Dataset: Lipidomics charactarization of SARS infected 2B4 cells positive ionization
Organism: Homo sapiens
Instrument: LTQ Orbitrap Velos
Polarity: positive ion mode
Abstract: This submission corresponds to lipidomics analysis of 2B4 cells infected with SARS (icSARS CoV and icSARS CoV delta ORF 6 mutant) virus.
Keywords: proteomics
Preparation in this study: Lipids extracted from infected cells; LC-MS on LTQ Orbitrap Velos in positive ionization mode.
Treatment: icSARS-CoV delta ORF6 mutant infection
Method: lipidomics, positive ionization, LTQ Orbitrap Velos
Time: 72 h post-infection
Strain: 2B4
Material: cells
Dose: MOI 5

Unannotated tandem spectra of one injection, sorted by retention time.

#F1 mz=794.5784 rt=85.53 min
MZ;Int.
184.0712;84.2
283.1530;7.7
434.3496;6.6
438.2007;6.4
457.2362;24.4
459.2007;21.7
495.4828;19.6
509.4935;8.6
521.4490;31.3
523.5576;89.9
534.6045;9.9
535.5064;18.2
537.5884;8.4
549.4946;27.8
551.5823;16.1
563.5476;12.6
577.6185;14.8
605.6400;11.3
614.6603;10.4
640.5516;8.1
653.5793;85.0
735.4789;100.0
736.7487;6.9
751.5816;10.8
766.3600;6.3
776.7594;16.3
777.6907;26.4
794.5666;61.2

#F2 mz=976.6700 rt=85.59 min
MZ;Int.
236.0715;8.1
313.1400;11.1
325.2618;25.4
428.4258;12.9
498.4836;29.3
499.3986;34.5
536.7393;36.0
629.5928;46.7
635.2595;12.7
642.7053;8.5
657.7778;48.7
671.9274;16.5
705.8082;19.7
731.8230;8.8
784.6261;9.3
841.2047;81.9
845.8128;26.6
851.0453;21.0
858.4194;25.8
859.7049;100.0
891.9917;53.5
929.0471;35.4
958.2733;28.3
959.8720;46.8

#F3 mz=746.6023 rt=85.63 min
MZ;Int.
184.0056;100.0
605.6612;71.7
703.6028;13.6
729.4342;6.6

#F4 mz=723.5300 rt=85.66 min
MZ;Int.
245.0765;5.2
249.2879;9.4
364.2406;8.3
365.3085;7.5
486.2442;5.4
541.6246;4.0
597.3597;9.5
599.5414;100.0
600.6138;3.7
608.5222;3.3
625.6761;6.7
664.6636;11.6
679.6912;3.2
680.4948;3.6
681.4546;4.6
705.7480;9.9
706.7203;7.8

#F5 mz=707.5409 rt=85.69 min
MZ;Int.
184.0683;100.0
185.1167;23.2
349.2187;6.1
366.2317;6.3
418.2449;4.4
441.2982;3.8
447.3607;3.8
467.6713;4.1
561.7212;11.2
579.4366;6.5
581.4634;12.1
583.4464;5.4
606.4662;5.5
609.6070;3.6
647.5441;3.8
648.6476;6.6
671.6391;8.3
672.5834;3.4
677.5082;5.4
689.4904;16.3
690.6776;9.1

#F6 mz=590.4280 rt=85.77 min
MZ;Int.
265.2897;6.6
279.0439;5.2
475.4162;4.3
503.3738;3.4
530.1826;7.6
549.3539;3.4
554.6462;4.1
560.2719;3.1
572.7419;17.0
573.4587;100.0

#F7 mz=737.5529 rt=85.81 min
MZ;Int.
184.0531;9.4
191.1713;3.7
195.1034;3.2
263.1555;100.0
265.2515;6.5
301.3547;7.9
330.2560;3.4
376.3965;11.1
402.3218;4.3
469.5270;5.8
475.3223;22.1
517.2534;5.7
519.5306;3.1
547.6662;3.7
554.0081;3.0
583.6621;5.8
601.5715;5.6
611.6179;4.5
613.6443;20.8
625.5822;5.3
648.7261;8.5
652.3248;4.2
663.4603;14.4
665.3808;3.9
677.4553;9.1
695.6226;9.1
719.7686;29.2
720.8329;4.7

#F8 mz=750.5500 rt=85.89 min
MZ;Int.
359.3419;10.8
361.3258;14.8
364.2726;100.0
365.4072;16.0
366.3012;4.8
387.2446;27.6
387.9645;4.6
390.2867;56.0
391.3510;4.9
392.3511;27.6
609.6528;13.6
626.6558;7.4
652.6169;3.6
707.5414;6.5
732.6298;35.4
733.4052;14.7

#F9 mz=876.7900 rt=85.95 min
MZ;Int.
575.4478;3.5
576.5015;3.4
577.5552;100.0
603.5561;46.9
605.5955;5.6
745.6432;4.0
859.8127;12.8

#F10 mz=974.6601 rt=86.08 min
MZ;Int.
237.9780;11.7
400.1638;12.4
518.4004;14.3
627.6236;60.9
653.6132;60.3
675.6457;15.4
702.7070;17.0
786.9857;11.1
789.1747;12.8
804.5259;9.8
838.7190;79.5
843.5008;30.8
857.4420;51.1
889.6655;83.6
914.6335;15.4
915.2988;21.4
916.5938;48.1
928.5154;25.1
939.5871;30.2
956.8865;100.0

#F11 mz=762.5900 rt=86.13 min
MZ;Int.
184.0256;100.0
185.0391;25.0
186.0272;9.4
378.3329;4.6
577.5858;31.1
621.7379;4.0
703.6659;6.0
719.6673;3.5
720.6417;3.2
744.7817;5.9

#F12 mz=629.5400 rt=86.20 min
MZ;Int.
163.1486;4.4
173.1485;3.4
203.1625;3.6
271.2597;8.5
289.2810;4.6
327.3069;4.7
341.2736;100.0
342.2927;39.6
343.3409;20.3
345.3382;34.8
611.5908;4.3

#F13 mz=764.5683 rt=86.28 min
MZ;Int.
184.1469;31.4
185.0168;6.6
283.6862;6.5
339.3005;6.2
378.3779;14.5
387.3489;17.6
454.2855;7.1
462.3251;7.3
465.5175;7.4
493.5319;13.8
507.4307;5.8
508.5016;5.4
521.6497;21.5
549.5391;7.6
565.3229;6.5
579.6247;16.5
605.5894;11.8
623.5939;100.0
629.3267;12.7
637.4485;7.1
648.2797;7.1
659.5158;7.3
667.4172;7.4
690.9279;8.8
705.6117;23.9
729.1794;7.4
746.7114;8.1
747.4841;16.2

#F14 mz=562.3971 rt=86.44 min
MZ;Int.
131.1450;10.1
208.2441;7.9
219.0143;19.5
228.1566;9.2
235.2719;7.4
280.2210;31.4
298.3091;12.1
302.3562;7.1
307.2613;8.2
327.1910;7.5
338.3282;9.4
344.2191;10.2
388.4031;9.0
393.4696;15.0
417.4336;10.0
420.3376;7.2
443.9272;7.5
470.0850;7.0
474.4119;8.8
484.2700;17.4
485.3008;10.3
491.4180;11.5
499.4102;13.6
502.0958;28.4
519.2859;12.9
526.4711;22.2
544.5476;100.0
545.2839;48.6

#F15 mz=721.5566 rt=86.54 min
MZ;Int.
184.1114;78.3
185.0799;13.3
313.3179;4.5
352.3644;4.3
357.2554;5.3
361.3021;3.4
462.0540;3.8
465.4824;3.6
469.3032;8.6
580.7361;7.6
588.1853;4.8
592.6134;3.1
595.3976;100.0
596.1559;5.3
597.7210;6.5
602.4248;3.8
606.5272;29.3
623.7643;7.2
661.6190;33.6
663.3979;5.3
665.5823;5.9
668.9328;5.1
676.3470;3.2
678.7176;3.7
699.8457;3.0
703.5789;7.4
704.3502;28.3

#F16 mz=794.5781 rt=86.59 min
MZ;Int.
184.0778;85.7
199.0301;8.6
438.2600;7.7
459.3318;34.5
463.3323;6.5
464.3428;10.9
465.2985;7.1
495.5258;17.3
509.6609;12.1
512.4164;10.0
521.5524;40.7
523.5276;100.0
535.6169;21.6
537.6848;16.5
549.4989;23.2
551.6697;9.1
640.6415;7.4
649.8008;7.3
653.6436;86.3
654.3008;18.3
679.5004;6.8
689.6767;8.6
735.5292;95.0
736.6293;24.8
751.5536;11.4
776.7399;14.9
777.5387;30.9
778.2263;10.6

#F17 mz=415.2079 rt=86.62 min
MZ;Int.
91.1089;3.6
119.0249;100.0
127.0432;7.7
133.0653;6.8
277.0747;11.5
278.9997;4.3
295.0815;23.7
397.3443;8.0

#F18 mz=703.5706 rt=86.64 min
MZ;Int.
184.0002;100.0
364.2903;11.7
365.2589;11.1
685.5405;18.7
686.3121;4.0
695.1570;3.2

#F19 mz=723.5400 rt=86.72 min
MZ;Int.
249.2142;7.0
328.1667;3.3
365.2898;6.1
577.5473;10.6
597.1707;4.1
599.5719;100.0
608.4474;7.3
625.6278;5.3
629.4321;3.7
664.4946;21.7
682.4498;3.2
705.7962;20.0
706.6247;8.0
707.9346;3.1
714.7408;3.6

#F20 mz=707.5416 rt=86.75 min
MZ;Int.
184.0750;100.0
185.0355;16.6
369.1198;3.8
402.2902;3.1
455.1931;3.3
525.3665;4.5
533.2262;4.2
561.7803;4.7
569.8250;8.6
583.5180;7.1
592.4828;6.2
621.1362;3.8
647.4553;10.6
664.7269;9.3
678.2759;6.8
683.5066;12.5
689.6554;38.9
690.4531;13.7
698.6110;5.9

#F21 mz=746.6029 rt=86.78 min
MZ;Int.
184.0181;100.0
184.9379;4.3
605.5554;69.5
649.6539;4.1
703.5889;14.3
728.3076;3.5

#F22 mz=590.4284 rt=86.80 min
MZ;Int.
250.3118;3.7
255.0208;3.1
291.3074;3.2
307.2740;4.5
530.6556;3.2
573.3625;100.0
581.8273;5.1

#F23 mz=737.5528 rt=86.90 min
MZ;Int.
185.0523;10.9
186.0529;5.1
211.0682;18.2
245.2572;4.5
263.3043;100.0
273.2489;5.3
301.2996;4.2
319.1886;10.5
321.3340;11.7
431.1113;8.1
438.1435;9.0
441.4023;5.7
452.1057;4.6
455.3704;7.0
463.7682;15.4
473.4086;5.4
509.6006;4.5
519.4282;6.4
597.7235;18.3
600.5983;11.0
601.5908;13.4
603.6216;11.5
663.5404;32.6
677.4083;7.1
694.7588;7.2
704.7825;7.6
719.6111;18.5
720.6511;15.3

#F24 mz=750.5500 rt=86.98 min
MZ;Int.
184.1172;3.6
359.1887;4.5
361.2662;6.0
364.2443;100.0
365.3078;3.4
385.2476;3.5
386.4621;4.1
387.3607;62.7
390.3393;65.8
392.3052;23.4
507.5928;6.7
609.4711;19.9
621.0009;3.2
626.5818;11.0
707.6267;5.4
727.0991;3.1
732.6132;24.8
733.5469;3.0

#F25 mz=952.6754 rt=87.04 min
MZ;Int.
289.0425;27.0
344.2608;14.4
485.4899;21.4
496.5270;17.1
605.5967;100.0
606.5040;20.9
607.7104;17.9
622.3878;64.9
630.9647;15.0
633.4600;25.4
640.2074;23.5
652.8337;17.0
663.6345;26.3
668.4252;17.1
674.7886;20.5
679.8513;23.9
692.5036;21.3
807.6273;24.2
820.6317;25.2
833.6852;18.0
834.3311;23.2
835.5611;13.7
846.6161;16.6
868.6908;36.6
893.8663;36.3
895.1039;31.2
934.9268;13.5
935.9893;99.8

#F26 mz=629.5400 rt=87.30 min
MZ;Int.
189.1526;3.2
203.0822;4.7
267.3299;3.3
271.2928;6.9
289.2856;4.0
327.2929;4.3
341.2800;100.0
342.3563;34.4
343.2903;23.4
345.3460;23.4
555.6661;3.2
611.4779;3.1
612.6664;4.7

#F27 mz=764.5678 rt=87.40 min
MZ;Int.
184.0519;21.2
265.2802;6.0
311.3856;6.4
356.3923;6.7
378.2937;25.0
387.6549;6.2
466.4509;8.4
467.3404;7.1
480.5889;13.4
491.2904;7.0
492.1783;6.2
493.5633;32.3
495.4263;7.8
507.4165;6.3
549.6306;23.4
577.5873;8.9
579.5900;7.1
582.4465;7.2
623.5305;100.0
634.3338;7.3
640.8903;8.3
651.2627;7.6
660.7678;8.0
705.6343;20.8
715.7558;7.6
722.3489;10.6
729.5890;8.3
747.6680;8.7

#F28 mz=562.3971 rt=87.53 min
MZ;Int.
117.0317;6.2
224.1327;6.4
235.2758;6.7
252.2990;6.2
256.3092;13.3
263.3142;10.9
347.3938;10.3
351.2065;9.2
360.3267;12.1
380.1676;9.2
419.4117;17.2
425.8543;15.4
426.5097;7.4
432.1617;10.3
433.0468;15.4
459.4210;13.5
477.9561;9.2
488.4128;9.2
514.6084;16.5
518.2843;6.9
519.4564;6.0
526.5367;8.9
527.4178;8.0
541.1194;5.7
544.5590;100.0
545.3305;32.6
547.3273;7.6
553.8981;20.0

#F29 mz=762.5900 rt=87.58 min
MZ;Int.
184.0369;100.0
185.0839;37.7
186.0697;9.1
333.3981;3.0
497.3928;4.0
519.4741;4.8
577.5807;36.6
621.6733;8.4

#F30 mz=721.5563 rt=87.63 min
MZ;Int.
184.0520;96.4
185.0814;12.5
245.0920;3.1
282.9617;4.0
335.3404;3.2
337.3407;4.8
469.2086;9.0
533.6737;3.2
574.5862;3.1
575.6632;4.2
580.4897;4.0
586.3476;3.5
592.4672;12.1
594.4930;4.0
595.4544;100.0
596.3471;9.1
597.6652;21.3
606.4570;94.9
623.7632;3.5
661.6152;13.7
663.5383;3.8
665.4302;4.8
703.8786;15.4
704.6064;29.2

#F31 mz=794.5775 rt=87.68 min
MZ;Int.
184.0655;95.8
235.9774;5.0
437.2707;9.8
439.1339;5.7
457.2991;28.7
459.3049;14.6
464.3113;4.5
495.5836;27.2
509.5582;9.1
521.5251;66.3
522.4860;6.0
523.5910;100.0
526.5411;4.9
535.5335;28.3
537.7426;25.2
549.5485;51.0
551.5417;13.1
563.4641;4.8
577.5533;7.5
614.7323;11.6
622.5404;11.5
653.6298;94.3
694.4877;4.9
735.5498;60.2
736.4810;16.4
776.5434;16.4
777.5242;35.7
786.2166;4.7

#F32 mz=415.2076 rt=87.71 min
MZ;Int.
91.1040;3.1
119.0578;100.0
127.0449;5.2
133.0337;5.2
247.1774;3.8
277.1742;6.5
295.1706;28.3
397.3822;10.1

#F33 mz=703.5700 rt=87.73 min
MZ;Int.
184.0072;100.0
339.2859;5.3
364.3364;14.0
365.3474;11.6
568.8854;4.3
685.7625;17.0
686.5948;3.6

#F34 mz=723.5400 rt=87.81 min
MZ;Int.
185.0680;3.3
360.1070;3.6
416.3907;6.5
468.2778;3.3
577.5386;3.6
599.5282;100.0
600.6107;7.8
608.5816;10.0
618.4654;3.5
625.6345;12.9
663.6381;4.1
664.6582;17.2
705.6321;7.9
706.4982;7.9
723.5386;23.6

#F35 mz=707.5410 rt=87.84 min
MZ;Int.
184.0755;100.0
185.0815;16.3
250.2713;6.1
253.0586;7.6
351.3033;9.2
375.3541;4.4
419.4155;4.5
438.1746;3.7
441.4067;3.8
444.4485;3.7
460.4086;8.8
464.3687;3.1
470.7153;5.0
511.3425;6.9
526.5693;4.4
535.4066;3.4
561.5981;9.4
580.4896;4.3
581.4863;7.4
583.5621;6.3
592.5270;14.7
594.4486;3.3
595.4288;3.4
623.0317;3.4
625.0741;5.5
647.3911;8.2
689.4311;11.6
696.1194;6.1

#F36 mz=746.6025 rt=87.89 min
MZ;Int.
184.0266;100.0
184.8611;3.3
605.5881;58.5
623.3249;3.1
703.5641;8.0
704.6052;3.2
729.7487;4.1

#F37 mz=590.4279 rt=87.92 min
MZ;Int.
143.0724;3.4
221.2056;5.1
237.2599;3.1
253.3071;4.5
261.3271;6.9
291.2420;3.5
306.3336;3.7
334.2702;3.6
353.2629;4.3
378.1540;4.3
405.3173;4.9
447.3263;3.0
454.8460;4.2
508.9313;10.2
516.7047;3.4
530.6801;10.8
556.5328;3.1
560.4712;7.2
572.4322;26.9
573.5277;100.0
574.8100;3.1
576.3466;4.4

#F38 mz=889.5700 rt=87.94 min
MZ;Int.
283.0097;47.4
284.1100;43.6
285.1193;7.1
317.2021;6.8
487.2372;5.8
505.3115;16.9
505.9672;7.7
510.5063;9.0
532.3983;17.0
565.6670;6.0
575.5772;6.3
576.4633;5.7
577.6778;6.3
583.3193;6.1
591.7397;6.9
603.6541;10.9
605.6274;14.8
607.4085;18.7
608.5961;7.6
628.6379;33.7
629.6216;100.0
727.6654;9.5
758.5951;67.1
772.8570;17.5
788.6553;7.2
804.4967;19.4
871.7735;27.8
872.7687;6.1

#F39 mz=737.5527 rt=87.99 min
MZ;Int.
211.0374;8.3
263.2880;100.0
264.1931;5.9
307.1463;6.5
376.3876;7.4
387.3780;6.1
397.2756;11.0
439.4266;5.8
456.4105;10.4
457.6774;9.3
475.2619;10.7
529.4623;11.5
534.3538;8.0
537.9405;9.3
580.5729;9.7
585.3571;5.7
591.7664;12.4
597.6281;16.7
601.6285;24.4
613.6734;27.5
625.7001;7.8
636.6049;7.2
663.5134;12.0
664.5718;6.0
693.6157;12.0
719.6033;24.8
720.7374;6.0
721.3531;15.8

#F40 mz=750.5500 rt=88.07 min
MZ;Int.
359.2632;3.5
361.4121;13.6
364.3244;100.0
365.2299;4.3
366.3785;7.5
368.4113;3.9
387.2785;24.6
390.2384;52.3
392.3512;18.1
412.2712;3.4
439.2366;4.0
507.4457;4.1
547.5953;3.1
609.6315;20.5
614.2717;4.5
626.5932;8.5
652.3347;4.7
663.5025;5.3
707.6041;15.5
732.6697;29.4
733.5998;3.3

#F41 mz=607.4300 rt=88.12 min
MZ;Int.
247.2304;4.0
265.2923;10.9
267.3232;9.0
268.2952;4.4
279.3161;4.1
299.7443;3.2
495.3111;6.0
533.6961;3.7
551.3085;100.0
552.1512;3.2
589.5820;3.3
590.6083;4.0
598.4780;8.3
599.0861;3.1

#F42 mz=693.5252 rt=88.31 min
MZ;Int.
159.0586;7.5
171.0828;13.3
173.1716;9.9
184.0908;100.0
231.0755;15.3
277.2816;7.7
298.7888;36.7
311.7613;9.8
349.3755;10.2
384.3710;15.2
404.9672;12.0
433.3703;10.3
443.4203;11.5
450.4420;15.1
547.6096;9.8
549.2806;8.4
581.3860;7.9
598.4548;11.9
609.5264;13.0
631.0146;8.1
643.9171;9.5
654.7855;7.9
657.4349;11.7
675.3203;18.8
676.4759;54.7
677.3019;15.8
683.2697;14.3
685.1560;30.9

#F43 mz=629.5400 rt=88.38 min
MZ;Int.
163.1619;4.5
203.1882;4.2
267.2971;3.4
271.2972;8.6
289.2497;6.6
341.2685;100.0
342.2762;39.7
343.2898;23.0
345.2582;23.1
611.5496;4.8

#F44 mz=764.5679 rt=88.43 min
MZ;Int.
177.1130;4.5
184.0628;28.1
378.3242;23.1
385.2694;4.7
387.2799;15.6
475.5501;6.4
493.5452;36.3
505.4951;7.3
507.7285;7.4
521.4698;7.6
523.2748;6.2
535.5919;6.7
547.5027;5.4
579.4827;18.4
603.8191;10.5
604.7764;5.3
623.5231;100.0
627.7051;4.3
671.9862;4.1
674.1791;5.4
677.3797;5.3
679.5984;3.9
704.2603;6.4
705.5972;17.1
721.4866;8.8
723.3605;5.7
746.8196;17.8
747.8472;9.7

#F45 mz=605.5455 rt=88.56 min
MZ;Int.
135.0741;3.0
149.1429;2.3
151.0926;2.1
163.0479;1.4
165.1566;3.6
247.1781;7.2
249.2698;2.3
265.2038;40.5
266.1979;5.1
267.2856;13.3
321.3145;7.6
323.3245;2.1
341.2809;2.6
531.5513;6.8
549.6021;2.1
588.6932;1.3
605.5508;100.0

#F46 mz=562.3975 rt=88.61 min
MZ;Int.
132.1134;8.6
157.1221;5.6
208.2311;12.6
238.1760;23.9
253.0548;12.2
255.1085;8.1
280.1295;24.6
281.3155;14.2
283.2391;7.0
296.1154;32.9
298.3707;10.6
302.2868;6.5
337.2692;10.0
372.3989;7.5
385.4338;7.5
403.4871;11.3
419.3694;11.5
431.1950;7.7
449.3804;18.1
463.5651;17.0
464.4645;17.2
472.5135;11.4
488.8595;18.1
492.5460;9.3
503.4759;6.6
533.4710;12.6
544.4067;100.0
545.4647;43.7

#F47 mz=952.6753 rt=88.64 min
MZ;Int.
303.0230;18.3
305.0768;14.6
309.3133;20.8
313.2535;23.2
326.1517;23.7
348.1293;23.2
371.3271;17.4
394.0370;25.3
576.4445;13.7
586.6158;17.0
631.6107;17.1
632.6790;11.6
633.6744;15.6
650.5880;13.3
651.4724;18.5
653.6427;10.2
654.3558;12.5
692.6428;35.3
709.6151;14.0
759.6972;15.2
809.6725;11.1
821.7534;73.5
867.6022;100.0
868.7546;27.3
892.6635;37.4
908.7903;15.7
916.5040;28.9
935.9457;91.5

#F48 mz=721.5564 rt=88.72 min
MZ;Int.
184.0809;82.5
184.9634;24.6
185.9774;4.5
307.3557;3.1
443.3436;3.4
482.5255;7.8
510.4739;4.9
579.6337;7.4
580.5117;12.1
592.5204;4.4
595.4390;100.0
596.3282;30.1
597.4765;3.6
606.4591;58.1
623.7343;4.7
661.5347;21.8
678.3049;3.0
691.7945;5.3
693.3661;4.2
703.5268;16.3
704.5229;13.3

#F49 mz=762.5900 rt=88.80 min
MZ;Int.
184.0115;100.0
185.0580;19.1
186.0112;21.9
378.4136;7.0
475.4419;5.2
577.6553;47.9

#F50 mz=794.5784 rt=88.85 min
MZ;Int.
184.0317;94.7
198.9780;9.2
339.3085;8.4
437.2971;10.4
438.2075;17.3
439.3063;11.7
457.2240;28.3
459.2972;11.5
464.4252;10.3
493.5113;8.2
495.5646;30.8
509.5075;15.8
521.5955;56.6
522.6497;8.6
523.4702;100.0
537.6448;20.3
549.5809;46.9
554.5126;7.2
577.5701;7.2
609.7734;6.7
612.7354;6.9
614.8297;14.7
653.5694;75.6
706.4942;6.8
735.6274;88.3
736.6611;20.7
752.2429;7.2
777.4644;38.0

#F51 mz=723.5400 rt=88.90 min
MZ;Int.
197.0281;4.2
241.2110;5.2
364.3318;4.7
365.3527;9.7
432.4370;4.9
551.4612;3.1
577.5832;6.0
597.5112;14.4
599.5911;100.0
600.3702;6.7
607.7712;5.0
608.6890;4.7
617.8616;5.8
625.5047;11.2
633.5530;3.4
660.9255;3.9
663.5584;3.9
664.5234;16.2
665.4686;6.6
680.6862;15.2
681.5284;3.7
705.6295;8.2
706.5629;13.4
